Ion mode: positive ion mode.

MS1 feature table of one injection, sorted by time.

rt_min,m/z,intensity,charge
17.73,558.500,3.9e1,-
17.73,511.496,3.8e1,-
17.73,703.690,3.8e1,-
17.73,708.727,3.6e1,-
17.73,685.434,3.4e1,-
17.73,484.484,3.3e1,-
17.73,497.480,3.0e1,-
17.73,663.454,1.6e1,-
17.74,603.555,7.1e1,-
17.74,526.536,7.1e1,-
17.74,512.513,5.5e1,-
17.74,541.539,4.7e1,-
17.74,671.625,4.2e1,-
17.74,1246.750,3.7e1,-
17.74,466.434,2.8e1,-
17.74,697.652,2.7e1,-
17.75,706.700,5.2e1,-
17.75,802.780,4.8e1,-
17.75,698.660,4.3e1,-
17.75,523.493,3.9e1,-
17.75,732.730,3.8e1,-
17.75,760.769,3.3e1,-
17.75,1149.815,2.3e1,-
17.75,385.294,1.7e1,-
17.75,864.783,1.6e1,-
17.76,115.087,7.4e1,-
17.76,567.561,7.2e1,-
17.76,704.704,6.3e1,-
17.76,629.565,4.6e1,-
17.76,694.505,3.2e1,-
17.76,500.513,3.1e1,-
17.76,583.487,3.0e1,-
17.76,484.474,3.0e1,-
17.76,667.575,2.5e1,-
17.76,490.444,2.3e1,-
17.76,721.725,2.1e1,-
17.77,607.589,7.5e1,-
17.77,692.682,6.6e1,-
17.77,565.536,6.5e1,-
17.77,694.709,5.6e1,-
17.77,706.712,5.2e1,-
17.77,573.512,4.9e1,-
17.77,525.511,4.7e1,-
17.77,533.475,3.9e1,-
17.77,493.457,2.1e1,-
17.77,1091.761,1.8e1,-
17.77,604.868,1.6e1,-
17.77,977.773,1.5e1,-
17.77,670.631,6.6e1,-
17.77,589.538,6.6e1,-
17.77,586.528,5.4e1,-
17.77,700.663,4.7e1,-
17.77,547.499,4.6e1,-
17.77,496.466,4.4e1,-
17.77,494.470,4.2e1,-
17.77,545.470,3.6e1,-
17.77,481.450,2.8e1,-
17.77,491.431,1.9e1,-
17.78,635.618,7.4e1,-
17.78,633.606,6.9e1,-
17.78,617.572,6.7e1,-
17.78,653.660,4.4e1,-
17.79,666.681,6.8e1,-
17.79,570.587,4.1e1,-
17.79,669.608,3.8e1,-
17.79,105.955,2.9e1,-
17.80,326.881,2.0e1,-
17.82,117.963,6.1e1,-
17.82,402.811,4.7e1,-
17.83,375.792,6.1e1,-
17.83,271.892,6.6e1,-
17.83,165.983,6.3e1,-
17.83,178.992,4.2e1,-
17.83,124.960,2.7e1,-
17.83,434.708,2.6e1,-
17.83,407.802,2.1e1,-
17.84,239.891,5.5e1,-
17.84,358.813,5.2e1,-
17.84,163.993,4.6e1,-
17.84,479.708,2.0e1,-
17.87,253.908,2.6e1,-
17.88,213.889,6.6e1,-
17.88,110.519,5.1e1,-
17.88,293.861,4.9e1,-
17.88,436.696,1.5e1,-
17.88,412.738,1.2e1,-
17.89,294.864,6.6e1,-
17.89,148.935,2.5e1,-
17.90,291.866,2.9e1,-
17.91,156.969,7.0e1,-
17.91,201.972,3.9e1,-
17.91,358.812,3.7e1,-
17.91,421.783,3.0e1,-
17.91,178.988,1.4e1,-
17.91,313.895,1.3e1,-
17.92,171.993,7.0e1,-
17.92,115.970,5.1e1,-
17.92,494.806,3.1e1,-
17.92,153.001,2.7e1,-
17.93,143.963,4.3e1,-
17.93,145.930,3.9e1,-
17.93,146.977,3.2e1,-
17.93,260.879,3.1e1,-
17.94,408.789,4.8e1,-
17.94,112.520,1.5e1,-
17.95,103.958,1.7e1,-
17.96,210.925,6.2e1,-
17.96,309.844,3.0e1,-
17.96,125.470,2.7e1,-
17.96,117.956,1.9e1,-
17.96,423.781,1.7e1,-
17.97,386.833,5.4e1,-
17.97,155.988,2.5e1,-
17.97,426.842,2.2e1,-
17.97,109.021,2.2e1,-
17.97,232.947,1.8e1,-
17.97,211.933,1.6e1,-
17.98,165.447,6.7e1,-
17.98,133.971,2.8e1,-
17.98,127.968,2.2e1,-
17.98,241.396,2.0e1,-
17.99,185.962,7.1e1,-
17.99,303.883,5.0e1,-
17.99,531.755,2.7e1,-
17.99,387.830,2.4e1,-
17.99,405.792,1.8e1,-
17.99,578.669,2.7e1,-
18.00,338.844,6.3e1,-
18.00,143.961,5.2e1,-
18.00,169.981,3.9e1,-
18.00,223.911,3.6e1,-
18.00,131.973,2.7e1,-
18.00,134.474,2.1e1,-
18.00,174.451,1.7e1,-
18.00,246.403,1.4e1,-
18.01,305.866,6.0e1,-
18.01,386.829,4.8e1,-
18.01,410.771,4.1e1,-
18.01,115.966,4.0e1,-
18.01,307.858,2.3e1,-
18.02,114.967,7.4e1,-
18.02,310.848,5.8e1,-
18.02,263.863,3.4e1,-
18.02,654.631,1.8e1,-
18.02,508.718,1.5e1,-
18.02,186.457,1.2e1,-
18.03,127.454,2.1e1,-
18.03,339.847,1.5e1,-
18.03,111.521,1.2e1,-
18.04,414.748,6.3e1,-
18.04,304.889,3.4e1,-
18.04,136.461,1.7e1,-
18.05,275.894,3.5e1,-
18.05,309.848,2.6e1,-
18.05,160.969,1.5e1,-
18.05,297.859,1.3e1,-
18.05,155.985,2.3e1,-
18.05,607.653,2.2e1,-
18.05,238.942,1.3e1,-
18.06,562.673,1.6e1,-
18.06,507.731,1.4e1,-
18.07,126.963,2.5e1,-
18.07,217.863,1.3e1,-
18.07,100.009,1.2e1,-
18.08,287.888,7.0e1,-
18.08,140.955,2.7e1,-
18.08,186.420,1.2e1,-
18.08,480.721,1.2e1,-
18.09,408.784,3.7e1,-
18.09,144.984,2.6e1,-
18.09,125.966,1.6e1,-
18.10,363.794,3.5e1,-
18.10,263.868,3.2e1,-
18.10,304.887,2.4e1,-
18.10,223.910,1.8e1,-
18.10,311.847,1.6e1,-
18.10,166.448,1.5e1,-
18.11,117.937,2.9e1,-
18.11,110.522,1.7e1,-
18.11,409.786,1.2e1,-
18.12,115.968,6.1e1,-
18.12,136.465,1.5e1,-
18.12,369.750,1.3e1,-
18.13,153.947,2.2e1,-
18.14,338.840,4.5e1,-
18.14,144.936,2.0e1,-
18.14,125.472,1.2e1,-
18.15,386.833,2.1e1,-
18.15,223.912,1.3e1,-
18.16,186.956,6.8e1,-
18.16,185.916,1.7e1,-
18.18,112.014,1.9e1,-
18.19,311.845,1.2e1,-
18.20,310.852,4.6e1,-
18.20,263.865,3.2e1,-
18.21,156.974,2.0e1,-
18.21,140.955,1.9e1,-
18.21,195.918,1.2e1,-
18.21,142.964,5.5e1,-
18.21,241.884,2.3e1,-
18.21,156.969,1.5e1,-
18.21,262.862,1.4e1,-
18.22,246.865,7.4e1,-
18.22,303.880,1.8e1,-
18.23,159.966,6.2e1,-
18.24,137.964,1.3e1,-
18.26,115.967,2.9e1,-
18.26,386.830,1.5e1,-
18.27,408.787,2.4e1,-
18.27,108.961,1.5e1,-
18.28,246.862,6.1e1,-
18.29,276.899,2.1e1,-
18.29,131.974,1.4e1,-
18.29,126.966,1.3e1,-
18.31,100.510,1.2e1,-
18.32,143.960,4.1e1,-
18.32,145.930,3.3e1,-
18.32,310.851,2.3e1,-
18.32,263.862,2.6e1,-
18.32,135.947,1.6e1,-
18.34,338.845,3.4e1,-
18.36,195.920,1.4e1,-
18.37,137.960,1.2e1,-
18.38,115.968,2.2e1,-
18.38,117.934,3.0e1,-
18.38,304.897,1.7e1,-
18.39,159.970,3.9e1,-
18.40,142.964,4.3e1,-
18.40,412.765,1.2e1,-
18.41,145.930,3.1e1,-
18.41,287.886,1.5e1,-
18.41,163.942,1.2e1,-
18.43,139.963,4.9e1,-
18.45,135.944,2.2e1,-
18.46,338.848,2.7e1,-
18.47,143.959,3.5e1,-
18.47,146.937,2.0e1,-
18.47,111.976,2.0e1,-
18.47,100.932,1.9e1,-
18.48,186.956,4.1e1,-
18.49,163.943,1.5e1,-
18.50,128.954,5.3e1,-
18.54,408.781,1.2e1,-
18.54,100.932,1.9e1,-
18.55,118.944,6.1e1,-
18.55,338.839,2.4e1,1
18.56,258.888,3.4e1,-
18.58,111.972,1.6e1,-
18.59,159.966,3.1e1,-
18.60,111.967,1.4e1,-
18.60,408.789,1.3e1,-
18.61,246.859,1.8e1,-
18.63,111.025,1.2e1,-
18.64,128.950,4.9e1,-
18.65,142.964,2.8e1,-
18.67,263.858,1.5e1,-
18.68,118.943,6.1e1,-
18.68,139.965,3.5e1,-
18.70,107.949,2.4e1,-
18.71,143.958,3.3e1,-
18.72,193.920,2.1e1,-
18.73,139.961,2.6e1,-
18.76,135.944,2.9e1,-
18.76,338.853,1.5e1,-
18.77,186.953,3.2e1,-
18.77,193.923,2.1e1,-
18.79,143.962,2.6e1,-
18.81,128.948,3.8e1,-
18.81,139.968,2.7e1,-
18.82,263.865,1.7e1,-
18.82,159.960,1.6e1,-
18.82,408.789,1.2e1,-
18.84,258.884,2.4e1,-
18.85,193.918,1.5e1,-
18.86,146.939,2.8e1,-
18.88,182.973,1.7e1,-
18.88,338.839,1.4e1,-
18.92,186.957,2.9e1,-
18.92,159.966,1.7e1,-
18.93,128.951,4.3e1,-
18.93,107.951,2.2e1,-
18.94,100.934,1.9e1,-
18.96,258.885,2.1e1,-
18.97,142.963,2.2e1,-
18.98,246.864,1.5e1,-
18.99,107.954,2.4e1,-
19.00,145.932,4.4e1,-
19.00,139.964,1.7e1,-
19.03,143.957,3.2e1,-
19.03,100.932,1.6e1,-
19.04,118.942,5.1e1,-
19.09,128.949,4.4e1,-
19.09,163.103,1.3e1,-
19.11,146.936,2.2e1,-
19.12,130.966,4.2e1,-
19.14,100.930,1.5e1,-
19.14,163.944,1.4e1,-
19.15,146.940,1.6e1,-
19.19,128.953,4.1e1,-
19.19,135.946,3.8e1,-
19.22,107.951,2.2e1,-
19.23,130.967,3.4e1,-
19.24,186.955,2.7e1,-
19.26,118.942,5.5e1,-
19.26,146.939,1.9e1,-
19.35,117.936,4.8e1,-
19.35,146.940,1.8e1,-
19.36,143.959,3.5e1,-
19.41,142.960,1.5e1,-
